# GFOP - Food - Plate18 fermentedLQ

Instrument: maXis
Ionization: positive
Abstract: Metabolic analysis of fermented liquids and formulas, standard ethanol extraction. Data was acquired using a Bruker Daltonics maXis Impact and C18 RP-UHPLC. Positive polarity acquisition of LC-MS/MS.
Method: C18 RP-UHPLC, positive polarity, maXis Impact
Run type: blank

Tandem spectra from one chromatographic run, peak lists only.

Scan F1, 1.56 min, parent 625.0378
477.9894 48
540.0060 111
558.0172 43
622.0287 999
623.0323 176

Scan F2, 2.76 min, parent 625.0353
477.9892 38
540.0055 113
558.0171 37
622.0289 999
623.0318 171

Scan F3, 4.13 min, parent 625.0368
477.9893 45
540.0053 112
558.0162 36
622.0284 999
623.0317 175

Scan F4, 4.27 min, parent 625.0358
477.9883 43
540.0056 116
558.0173 39
622.0289 999
623.0320 182

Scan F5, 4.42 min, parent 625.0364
477.9890 39
540.0051 107
558.0161 37
622.0286 999
623.0311 176

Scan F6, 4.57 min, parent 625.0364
477.9887 41
540.0063 104
558.0177 39
622.0288 999
623.0322 174

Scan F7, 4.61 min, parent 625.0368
477.9899 40
540.0057 109
558.0170 36
622.0291 999
623.0322 171

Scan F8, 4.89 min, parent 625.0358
477.9883 40
540.0062 106
558.0161 39
622.0293 999
623.0321 175

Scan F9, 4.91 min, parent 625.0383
477.9896 44
540.0056 107
558.0164 39
622.0293 999
623.0317 177

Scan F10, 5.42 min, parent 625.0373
477.9885 41
540.0059 109
558.0171 38
622.0289 999
623.0323 178

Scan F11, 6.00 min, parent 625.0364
477.9895 42
540.0061 107
558.0168 38
622.0294 999
623.0319 176

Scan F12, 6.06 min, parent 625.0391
393.9705 32
477.9897 52
540.0056 133
558.0162 46
622.0291 999
623.0321 172

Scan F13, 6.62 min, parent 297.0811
73.0489 167
91.0582 116
209.0125 86
225.0414 362
226.0428 76
227.0189 98
227.0410 74
248.9879 175
265.0200 262
266.9990 742
268.0007 244
268.9973 82
281.0517 397
282.0455 100
283.0297 999
284.0336 114
285.0253 105

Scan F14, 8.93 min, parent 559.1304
223.0644 98
224.0621 58
225.0438 87
226.0406 25
227.0350 33
228.0415 20
283.0482 22
286.0087 27
287.0026 44
299.0614 32
300.0673 40
301.0576 101
301.2122 32
355.0681 53
356.0667 51
357.0695 84
358.0720 47
373.1058 22
374.0998 23
375.0754 21
559.1318 999

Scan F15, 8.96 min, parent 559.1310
207.0304 12
223.0630 74
224.0631 27
225.0584 56
226.0433 14
227.0429 33
281.0526 14
283.0450 13
285.0119 18
286.0080 26
287.0061 45
288.0042 13
299.0626 47
300.0612 44
301.0600 68
302.0561 13
355.0681 29
356.0719 31
357.0698 84
358.0683 28
373.0993 15
559.1312 999

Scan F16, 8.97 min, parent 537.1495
73.0497 60
91.0581 104
149.0437 124
167.0540 86
223.0639 667
224.0625 170
225.0426 441
226.0443 93
266.9975 131
281.0501 194
285.0091 920
286.0093 210
287.0051 125
299.0609 626
300.0603 283
301.0604 71
355.0692 999
356.0678 362
357.0673 269
371.0987 218
372.1019 72
373.0864 98

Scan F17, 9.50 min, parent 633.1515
223.0614 53
224.0652 57
225.0397 22
225.0603 40
226.0596 22
285.0079 57
286.0141 18
287.0085 61
299.0631 62
300.0594 23
301.0564 47
355.0699 119
356.0719 78
357.0673 191
358.0696 67
360.0271 35
361.0298 38
371.0990 32
372.1005 21
373.0968 38
375.0841 28
633.1499 999

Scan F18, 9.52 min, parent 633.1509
149.0447 19
223.0637 82
224.0636 40
225.0580 58
226.0455 21
227.0402 21
283.0483 21
285.0081 39
286.0089 35
287.0068 35
299.0631 49
300.0613 38
301.0583 53
355.0694 84
356.0697 78
357.0670 139
358.0687 41
359.0279 26
360.0277 17
361.0291 36
373.0987 29
633.1503 999

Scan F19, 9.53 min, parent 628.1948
223.0633 525
224.0641 112
225.0432 235
266.9981 77
281.0497 127
285.0094 361
286.0105 98
287.0094 69
297.0810 92
299.0613 489
300.0620 157
301.0591 61
341.0185 69
355.0702 999
356.0701 358
357.0680 216
359.0280 274
360.0295 71
371.1011 224
372.1006 74
373.0859 60
429.0874 84

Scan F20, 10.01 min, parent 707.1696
223.0632 54
224.0629 24
225.0485 28
285.0072 26
286.0085 17
287.0070 29
299.0618 52
300.0615 36
301.0564 44
355.0692 76
356.0682 73
357.0685 115
358.0672 30
359.0316 35
360.0294 26
361.0247 49
371.1036 18
372.1015 20
373.0954 21
430.0915 17
431.0818 30
707.1694 999

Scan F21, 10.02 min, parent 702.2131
167.0556 78
223.0633 452
224.0634 99
225.0427 194
281.0506 126
285.0091 301
297.0808 77
299.0615 541
300.0609 128
301.0577 70
341.0181 98
355.0688 999
356.0693 355
357.0674 190
359.0280 432
360.0277 123
371.1019 305
372.1018 102
373.0885 71
429.0875 260
430.0885 93
445.1215 75

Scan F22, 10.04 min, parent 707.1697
223.0640 55
224.0642 22
225.0446 36
285.0097 45
286.0090 26
287.0069 26
299.0614 49
300.0610 45
301.0603 50
355.0698 68
356.0710 104
357.0676 136
358.0670 26
359.0255 46
360.0302 43
361.0249 57
372.0987 16
373.0966 28
429.0893 15
431.0882 27
447.1187 20
707.1689 999

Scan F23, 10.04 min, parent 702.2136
149.0429 100
167.0563 83
223.0621 465
225.0430 151
281.0501 144
285.0088 325
297.0838 140
299.0613 499
300.0615 119
341.0193 122
355.0694 999
356.0698 395
357.0673 207
359.0272 422
360.0287 142
361.0264 92
371.1015 287
373.0916 83
429.0901 238
430.0886 110
445.1174 84
603.5361 101

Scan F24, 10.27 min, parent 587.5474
393.9737 53
475.9932 93
558.0135 304
559.0287 68
586.0454 151
587.5464 999

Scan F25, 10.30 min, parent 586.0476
455.9865 318
558.0191 999
559.0197 223
586.0436 344

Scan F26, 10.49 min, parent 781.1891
184.0727 57
223.0640 76
224.0643 36
225.0439 33
285.0093 60
299.0623 105
300.0620 46
301.0582 50
355.0691 157
356.0704 129
357.0675 146
358.0686 58
359.0270 54
360.0305 49
361.0294 56
362.0283 27
371.0996 60
372.1015 38
373.0984 51
430.0882 39
431.0870 45
781.1884 999

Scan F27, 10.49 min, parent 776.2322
167.0545 82
184.0729 107
223.0635 342
225.0426 137
281.0514 109
285.0091 208
297.0833 123
299.0613 467
300.0614 122
341.0188 94
355.0696 999
356.0699 349
357.0676 207
359.0284 377
360.0296 129
361.0266 82
371.1015 331
372.1022 125
373.0947 103
429.0883 224
430.0896 115
445.1204 97

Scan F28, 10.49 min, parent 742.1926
147.0645 123
149.0451 393
167.0547 342
221.0833 169
225.0434 232
239.0950 327
281.0513 262
285.0076 115
299.0614 999
300.0603 260
301.0617 160
341.0180 155
344.9770 129
355.0707 249
356.0695 103
359.0274 533
360.0274 199
361.0252 86
415.0379 283
416.0382 133
417.0343 75
429.0898 89

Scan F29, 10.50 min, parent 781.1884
184.0713 60
223.0629 81
224.0641 34
225.0466 42
285.0084 61
286.0104 42
299.0617 112
300.0622 60
301.0602 86
355.0707 163
356.0716 137
357.0687 182
358.0674 57
359.0288 61
360.0291 38
361.0265 68
371.1022 50
372.1014 40
373.0985 67
430.0867 32
431.0861 59
781.1879 999

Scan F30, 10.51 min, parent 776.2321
149.0440 87
184.0729 168
223.0636 337
224.0654 82
225.0423 144
281.0495 136
285.0087 187
297.0821 113
299.0611 495
300.0629 114
341.0172 86
355.0693 999
356.0705 339
357.0674 185
359.0281 391
360.0276 89
361.0249 92
371.1010 316
372.1034 104
429.0860 183
430.0911 83
445.1206 82

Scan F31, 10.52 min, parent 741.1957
149.0444 244
167.0553 271
225.0428 278
239.0935 388
240.1014 84
281.0503 260
282.0510 78
285.0052 112
299.0606 999
300.0622 152
301.0626 96
341.0189 117
344.9790 83
355.0687 205
359.0270 676
360.0309 206
361.0302 129
415.0335 194
417.0336 83
429.0876 201
603.5353 97
645.5877 118

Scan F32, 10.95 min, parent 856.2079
223.0632 111
225.0470 53
285.0104 64
287.0068 54
299.0600 86
300.0627 109
301.0581 100
355.0717 227
356.0717 207
357.0684 256
358.0694 122
359.0282 132
360.0277 64
361.0236 93
371.0992 116
372.1019 80
373.1004 109
429.0889 55
430.0902 62
431.0890 90
432.0861 52
856.2072 999

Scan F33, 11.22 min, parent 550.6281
549.3573 98
550.6264 999

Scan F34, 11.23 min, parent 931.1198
475.2861 52
759.6401 33
760.6478 47
877.7183 68
931.1218 999

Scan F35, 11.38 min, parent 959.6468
509.1028 33
591.3738 34
787.6711 31
877.7186 31
901.7283 197
902.7275 109
903.7324 52
904.7652 30
957.6473 36
959.6393 999

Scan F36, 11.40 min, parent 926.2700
149.0443 70
223.0633 228
281.0505 114
285.0086 113
297.0843 73
299.0621 323
300.0627 109
355.0700 999
356.0691 361
357.0670 210
359.0293 321
360.0289 104
361.0258 81
371.1007 520
372.1028 169
373.0947 142
429.0880 263
430.0881 126
431.0858 98
445.1180 154
446.1197 100
923.7564 145

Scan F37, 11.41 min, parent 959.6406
229.1458 33
533.3466 43
591.3750 44
901.7178 132
902.7407 72
903.7407 33
904.7407 42
937.1413 39
957.6647 34
959.6424 999

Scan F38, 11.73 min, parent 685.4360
671.1143 8
685.4357 999

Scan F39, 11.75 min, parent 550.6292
298.3470 55
550.6295 999

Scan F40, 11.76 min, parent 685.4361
685.4370 999

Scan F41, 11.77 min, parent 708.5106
439.2035 103
440.2016 41
495.2659 771
496.2682 171
497.2741 51
551.3284 988
552.3295 324
553.3260 60
607.3922 999
608.3934 511
609.3970 108
663.4536 688
664.4581 428
665.4615 85
666.4563 40
705.8044 34

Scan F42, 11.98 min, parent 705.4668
551.3244 83
690.1329 170
705.4655 999

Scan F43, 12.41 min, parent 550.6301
298.3410 39
550.6292 999

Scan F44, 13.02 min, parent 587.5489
226.9506 8
587.5487 999

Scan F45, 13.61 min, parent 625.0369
477.9886 43
540.0054 106
558.0171 41
622.0294 999
623.0326 179

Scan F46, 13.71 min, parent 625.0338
477.9884 42
540.0059 112
558.0164 36
622.0290 999
623.0325 174

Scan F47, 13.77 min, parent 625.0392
477.9887 46
540.0059 117
558.0159 42
622.0291 999
623.0317 175

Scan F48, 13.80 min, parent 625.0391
477.9884 45
540.0057 109
558.0158 40
622.0286 999
623.0312 181

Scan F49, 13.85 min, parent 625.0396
477.9886 44
540.0063 115
558.0176 44
622.0287 999
623.0322 179
